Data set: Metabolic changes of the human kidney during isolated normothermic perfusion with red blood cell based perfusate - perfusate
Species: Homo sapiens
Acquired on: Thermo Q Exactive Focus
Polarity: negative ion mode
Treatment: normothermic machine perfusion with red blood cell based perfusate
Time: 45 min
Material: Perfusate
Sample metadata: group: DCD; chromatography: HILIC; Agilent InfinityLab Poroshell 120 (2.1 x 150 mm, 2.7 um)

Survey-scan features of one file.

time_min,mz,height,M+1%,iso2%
11.65,258.944,6.0e4,-,-
11.65,209.030,6.0e4,-,-
11.66,450.901,8.8e4,-,-
11.66,89.991,8.4e4,-,-
11.66,171.139,7.6e4,-,-
11.66,76.979,1.4e5,-,-
11.67,314.890,1.3e5,-,-
11.67,504.994,1.3e5,-,-
11.68,446.028,1.3e5,-,-
11.68,260.078,1.0e5,-,-
11.68,294.890,9.1e4,-,-
11.69,78.956,2.9e5,-,-
11.69,217.003,2.0e5,-,-
11.69,624.860,2.8e5,-,-
11.69,158.939,2.7e5,-,-
11.69,445.035,2.5e5,-,-
11.69,450.845,1.6e5,-,-
11.69,270.909,1.5e5,-,-
11.69,449.901,1.1e5,-,-
11.70,663.853,1.8e5,-,-
11.70,94.990,1.8e5,-,-
11.70,202.988,1.7e5,-,-
11.70,149.009,1.7e5,-,-
11.70,118.999,1.1e5,-,-
11.70,79.966,9.7e4,-,-
11.70,467.047,2.8e5,-,-
11.70,195.935,2.5e5,-,-
11.70,212.913,1.6e5,-,-
11.70,348.865,1.4e5,-,-
11.70,467.362,1.4e5,71,-
11.71,907.852,1.1e5,-,-
11.71,643.411,2.6e5,-,-
11.71,76.979,2.4e5,-,-
11.71,360.949,1.9e5,-,-
11.71,76.978,9.5e4,-,-
11.72,357.910,2.1e5,-,-
11.72,272.887,1.8e5,-,-
11.72,813.964,1.7e5,-,-
11.72,101.024,1.1e5,-,-
11.72,995.328,2.6e5,-,-
11.72,555.343,2.6e5,-,-
11.72,639.007,2.4e5,-,-
11.72,751.834,2.3e5,-,-
11.72,839.815,1.5e5,-,-
11.72,711.361,1.4e5,-,-
11.74,626.838,2.4e5,-,-
11.74,714.818,2.1e5,-,-
11.74,879.308,1.4e5,-,-
11.74,704.850,2.8e5,-,-
11.74,732.391,2.6e5,-,-
11.74,554.844,2.5e5,-,-
11.74,92.034,2.3e5,-,-
11.74,234.976,2.2e5,-,-
11.74,534.871,2.0e5,-,-
11.74,70.419,1.3e5,-,-
11.74,354.928,9.1e4,-,-
11.75,86.975,2.9e5,-,-
11.75,388.867,2.4e5,-,-
11.75,625.856,2.3e5,-,-
11.75,111.009,2.0e5,-,-
11.75,201.026,2.0e5,-,-
11.75,584.976,1.8e5,-,-
11.75,555.843,1.5e5,-,-
11.75,889.795,1.9e5,-,-
11.76,199.957,2.1e5,-,-
11.76,643.325,1.9e5,-,-
11.76,467.861,1.5e5,-,-
11.76,724.828,2.2e5,-,-
11.76,205.035,2.1e5,-,-
11.76,644.412,9.5e4,-,-
11.77,466.863,2.8e5,-,-
11.77,731.893,2.1e5,-,-
11.77,570.800,2.0e5,-,-
11.77,568.840,2.4e5,-,-
11.77,353.927,2.0e5,-,-
11.78,584.799,1.9e5,-,-
11.78,640.003,1.5e5,-,-
11.78,284.268,1.5e5,-,-
11.79,751.834,1.1e5,-,-
11.79,703.348,2.8e5,-,-
11.79,801.816,2.3e5,-,-
11.79,172.901,1.8e5,-,-
11.79,538.858,1.5e5,-,-
11.79,974.275,1.4e5,-,-
11.79,348.865,1.2e5,-,-
11.79,79.966,1.2e5,-,-
11.80,366.983,2.2e5,-,-
11.80,450.845,1.3e5,-,-
11.80,935.893,2.0e5,-,-
11.80,534.871,1.7e5,-,-
11.81,819.872,1.7e5,-,-
11.81,467.362,2.3e5,-,-
11.82,94.990,1.8e5,-,-
11.82,394.837,2.4e5,-,-
11.83,714.818,1.6e5,-,-
11.83,268.938,1.2e5,-,-
11.83,615.868,1.1e5,-,-
11.83,636.825,8.3e4,-,-
11.83,907.852,2.0e5,-,-
11.83,161.046,1.1e5,-,-
11.85,109.041,1.1e5,-,-
11.85,813.964,1.0e5,-,-
11.85,465.042,9.9e4,-,-
11.85,172.901,1.6e5,-,-
11.85,554.845,1.2e5,-,-
11.85,130.087,9.8e4,-,-
11.86,186.929,2.0e5,-,-
11.86,252.944,1.6e5,-,-
11.86,85.029,1.1e5,-,-
11.87,78.956,2.6e5,-,-
11.87,276.880,1.4e5,-,-
11.87,177.964,1.4e5,-,-
11.87,640.003,1.3e5,-,-
11.87,446.027,9.9e4,-,-
11.88,121.039,2.1e5,-,-
11.88,403.832,2.0e5,-,-
11.88,201.026,1.6e5,-,-
11.89,175.005,2.6e5,-,-
11.89,164.011,1.8e5,-,-
11.89,180.900,1.7e5,-,-
11.89,115.003,9.4e4,-,-
11.89,548.845,9.1e4,-,-
11.89,714.819,8.5e4,-,-
11.89,90.028,7.7e4,-,-
11.89,348.817,1.4e5,-,-
11.89,159.894,1.2e5,-,-
11.89,235.923,8.5e4,-,-
11.89,118.999,7.2e4,-,-
11.90,889.795,8.6e4,-,-
11.90,359.109,6.4e4,-,-
11.90,366.044,9.0e4,-,-
11.91,174.908,2.7e5,-,-
11.91,342.939,2.6e5,-,-
11.91,201.413,2.5e5,-,-
11.91,351.101,2.4e5,-,-
11.91,496.026,1.7e5,-,-
11.91,171.103,1.2e5,-,-
11.91,124.040,8.6e4,-,-
11.91,294.890,8.1e4,-,-
11.91,465.041,8.0e4,-,-
11.91,585.974,5.7e4,-,-
11.91,802.799,1.0e5,-,-
11.91,394.881,8.3e4,-,-
11.91,123.056,7.3e4,-,-
11.91,290.107,6.2e4,-,-
11.92,165.951,1.4e5,-,-
11.92,93.982,9.8e4,-,-
11.92,313.355,9.5e4,-,-
11.92,360.957,9.1e4,-,-
11.92,312.965,8.4e4,-,-
11.92,161.045,1.0e5,-,-
11.92,149.072,7.3e4,-,-
11.92,436.884,7.1e4,-,-
11.92,129.092,7.0e4,-,-
11.93,727.791,5.3e4,-,-
11.93,813.964,7.1e4,-,-
11.93,111.000,6.7e4,-,-
11.93,79.966,4.5e4,-,-
11.94,217.003,1.4e5,-,-
11.94,450.845,1.4e5,-,-
11.94,115.040,1.3e5,-,-
11.94,902.746,6.3e4,-,-
11.94,908.351,5.7e4,-,-
11.95,452.844,5.5e4,-,-
11.95,879.807,9.0e4,-,-
11.95,160.893,8.6e4,-,-
11.95,302.836,5.9e4,-,-
11.96,162.894,1.9e5,-,-
11.97,156.998,2.7e5,-,-
11.97,276.880,8.6e4,-,-
11.97,801.817,7.7e4,-,-
11.97,256.871,7.7e4,-,-
11.97,294.999,9.7e4,-,-
11.97,205.035,7.9e4,-,-
11.97,149.009,7.0e4,-,-
11.98,156.895,1.7e5,-,-
11.98,350.749,1.6e5,-,-
11.98,171.140,1.1e5,-,-
11.98,96.960,7.1e4,-,-
11.98,889.795,5.1e4,-,-
11.98,713.837,9.3e4,-,-
11.98,116.072,6.5e4,-,-
11.98,281.248,6.1e4,-,-
11.98,119.000,5.3e4,-,-
11.99,196.914,1.7e5,-,-
11.99,168.050,8.8e4,-,-
11.99,378.913,7.5e4,-,-
11.99,233.155,1.3e5,-,-
12.00,348.104,1.4e5,-,-
12.00,171.103,9.3e4,-,-
12.00,481.841,4.8e4,-,-
12.00,122.024,3.2e4,-,-
12.01,193.912,1.5e5,-,-
12.01,160.893,7.5e4,-,-
12.01,165.040,6.4e4,-,-
12.01,86.975,6.2e4,-,-
12.01,136.991,5.0e4,-,-
12.02,152.035,8.3e4,-,-
12.02,241.217,5.1e4,-,-
12.02,83.033,3.3e4,-,-
